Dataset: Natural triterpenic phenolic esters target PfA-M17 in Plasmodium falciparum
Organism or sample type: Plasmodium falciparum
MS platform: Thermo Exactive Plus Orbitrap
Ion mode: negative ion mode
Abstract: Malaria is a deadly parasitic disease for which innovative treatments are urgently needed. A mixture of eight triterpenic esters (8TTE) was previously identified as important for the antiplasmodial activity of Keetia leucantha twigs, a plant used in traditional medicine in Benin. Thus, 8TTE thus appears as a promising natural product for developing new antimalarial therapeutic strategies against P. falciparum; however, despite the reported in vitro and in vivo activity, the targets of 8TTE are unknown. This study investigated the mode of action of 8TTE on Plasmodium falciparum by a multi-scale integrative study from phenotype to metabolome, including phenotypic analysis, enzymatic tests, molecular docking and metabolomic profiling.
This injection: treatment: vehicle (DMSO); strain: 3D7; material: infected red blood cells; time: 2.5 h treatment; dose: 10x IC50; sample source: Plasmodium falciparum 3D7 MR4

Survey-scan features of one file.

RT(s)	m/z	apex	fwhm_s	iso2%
819	174.956	5.6e8	2	-
819	360.949	3.1e7	5	2
819	232.045	8.2e6	5	1
820	350.920	2.7e8	3	-
820	156.945	4.4e7	5	1
820	606.073	1.3e7	6	5
820	174.952	9.5e6	4	-
820	176.960	7.6e6	10	-
821	526.883	1.1e8	9	3
821	702.846	3.0e7	9	4
821	175.959	7.4e6	5	-
821	174.960	7.3e6	5	-
821	878.810	6.5e6	7	5
821	790.828	5.8e6	6	-
822	191.019	2.5e7	6	-
822	351.923	7.2e6	9	-
822	352.924	7.0e6	10	-
822	174.952	8.6e6	4	-
823	156.946	4.4e7	6	-
823	474.032	1.3e7	5	3
823	298.069	2.1e7	6	2
825	173.009	5.1e7	7	-
826	246.061	5.3e7	6	2
828	156.946	2.6e7	5	-
831	402.994	1.3e7	5	3
832	166.975	1.4e7	6	1
833	264.942	2.0e7	4	4
834	272.923	4.3e7	3	-
834	194.927	3.2e7	2	-
835	448.887	1.4e7	6	4
836	191.092	1.1e7	2	-
838	173.082	4.4e7	7	-
839	191.092	1.3e7	10	-
840	155.071	1.5e7	3	-
842	214.181	1.2e7	5	-
842	171.066	7.5e6	6	-
842	175.096	7.1e6	2	-
843	191.019	1.7e7	10	-
843	155.071	4.6e7	10	1
844	214.181	1.5e7	7	1
844	422.087	5.9e6	6	4
845	175.096	1.4e7	6	1
847	276.987	2.2e7	2	-
848	191.019	1.0e7	5	-
848	426.021	4.9e7	5	2
848	276.987	4.5e7	4	2
848	601.985	1.3e7	6	4
848	191.092	6.8e6	10	-
850	145.087	2.2e7	8	1
851	155.071	2.7e7	3	-
851	145.087	2.1e7	3	1
852	174.956	9.2e7	5	-
855	143.035	9.8e6	2	1
856	305.044	4.3e7	6	4
857	143.035	8.2e6	3	-
868	320.061	9.2e6	5	2
871	305.044	7.6e7	7	4
871	232.155	6.8e6	7	-
878	232.155	1.4e7	10	1
881	157.087	3.9e7	3	1
881	159.102	3.2e7	2	-
883	157.087	4.8e7	2	1
883	121.029	1.1e7	3	-
884	174.956	5.2e7	10	-
884	121.029	1.0e7	3	-
885	159.102	1.5e8	3	-
886	319.212	6.4e6	5	1
886	159.102	1.6e8	5	1
887	165.019	8.8e6	5	1
888	145.087	1.3e7	3	-
888	165.019	9.6e6	3	1
891	159.102	5.3e7	3	-
892	145.087	4.1e7	6	1
892	155.071	3.2e7	6	1
893	610.111	6.6e6	7	8
894	174.956	4.3e7	15	-
894	111.081	5.8e6	6	-
896	288.181	8.9e6	5	-
896	144.066	6.1e6	3	-
896	173.081	6.5e7	2	-
896	144.066	7.7e6	5	-
897	111.081	1.3e7	3	-
899	173.081	7.7e7	2	1
899	111.081	1.5e7	6	-
899	174.085	6.8e6	7	1
900	288.181	1.8e7	4	-
902	481.976	4.6e7	6	3
902	288.181	1.8e7	6	1
902	465.981	7.1e6	6	3
904	157.086	6.7e6	11	-
905	264.951	5.3e7	2	-
906	175.097	1.0e7	5	1
907	266.955	8.9e6	2	-
908	264.951	5.4e8	7	2
908	530.909	1.0e8	5	4
909	166.974	1.1e7	7	1
909	187.097	5.9e6	8	-
910	440.915	1.8e7	8	3
913	143.071	1.4e7	5	-
913	157.086	6.6e6	10	-
914	174.956	3.6e7	3	-
915	170.082	1.4e7	6	1
915	388.944	8.9e6	5	3
915	156.102	6.6e6	11	-
916	521.982	1.8e7	6	3
917	482.960	1.5e8	5	3
917	402.994	2.2e7	5	2
917	240.976	8.4e6	5	-
918	143.071	1.1e7	3	-
921	426.021	2.9e7	7	2
921	252.490	1.6e7	6	-
922	505.987	2.6e8	7	3
924	480.981	1.2e7	6	3
928	489.993	6.8e6	7	2
929	154.123	7.3e6	7	-
929	306.191	5.8e6	7	-
930	157.086	3.1e7	3	1
930	282.147	8.3e6	10	30
931	404.264	5.8e6	6	2
944	286.238	1.4e7	8	1
980	286.238	6.3e6	7	1
986	406.280	7.3e6	9	3
986	282.147	7.1e6	10	33
996	445.698	5.9e6	7	-
1002	300.253	3.0e7	3	-
1005	359.255	7.5e6	15	2
1005	300.253	4.2e7	10	-
1014	286.238	1.4e7	8	1
1017	300.253	7.5e7	8	2
1021	317.243	2.3e7	7	1
1025	288.181	4.9e7	9	1
1026	270.243	2.2e7	14	-
1029	284.222	3.4e7	9	1
1034	272.186	1.0e7	7	1
1039	353.048	2.1e7	5	5
1046	261.134	8.5e6	5	1
1048	254.139	7.8e6	6	-
1048	275.026	1.1e7	6	36
1051	270.243	2.7e7	6	1
1053	288.181	5.6e7	7	1
1057	300.253	3.8e7	3	-
1059	300.253	5.0e7	3	1
1063	272.186	2.3e7	3	-
1064	439.317	1.0e7	6	3
1064	453.296	1.1e8	5	4
1064	471.306	1.1e7	5	4
1065	507.343	1.0e7	6	5
1067	499.301	4.6e7	5	5
1067	340.212	1.5e7	7	2
1067	455.312	1.3e7	7	4
1068	308.126	5.8e6	6	33
1068	272.150	1.4e7	6	1
1073	298.202	2.1e7	6	1
1073	300.253	5.4e7	2	-
1075	284.259	2.1e8	2	-
1075	292.176	8.7e6	8	-
1075	300.253	7.2e7	4	1
1077	345.280	8.7e6	7	78
1078	284.259	3.8e8	6	1
1078	346.276	3.6e7	7	2
1078	569.525	3.2e7	4	7
1078	316.175	2.4e7	6	1
1078	541.421	1.3e7	4	5
1083	513.426	2.6e7	5	6
1084	288.181	9.1e7	5	1
1084	358.259	1.1e7	5	2
1085	340.212	1.6e7	5	2
1085	300.217	1.3e7	5	1
1086	455.311	2.8e7	9	4
1086	469.327	8.9e6	5	4
1086	450.297	8.3e6	4	3
1086	507.343	5.9e6	5	4
1088	453.296	2.4e8	5	4
1088	272.150	9.4e6	5	-
1089	258.170	8.6e6	6	-
1089	258.134	1.2e7	5	-
1091	284.259	1.8e8	6	1
1092	346.276	1.2e7	7	1
1092	264.196	1.1e7	6	-
1092	513.426	6.3e6	6	4
1094	296.186	2.1e7	6	1
1094	270.207	5.9e6	7	-
1097	274.202	1.1e7	6	-
1098	495.416	9.5e6	6	5
1099	300.254	1.1e7	8	-
1100	270.171	1.5e8	6	1
1101	301.176	7.8e6	5	-
1103	282.171	7.6e6	10	-
1106	298.201	1.2e8	3	1
1106	453.296	1.3e7	5	3
1107	597.411	1.0e7	4	7
1107	525.354	6.8e6	6	5
1107	268.191	5.9e6	7	-
1108	258.170	8.2e6	6	-
1109	286.165	1.3e7	6	-
1109	268.155	6.8e6	4	-
1113	343.259	8.3e6	6	-
1113	356.207	5.8e6	5	-
1114	282.207	5.5e7	6	1
1114	342.228	4.4e7	6	2
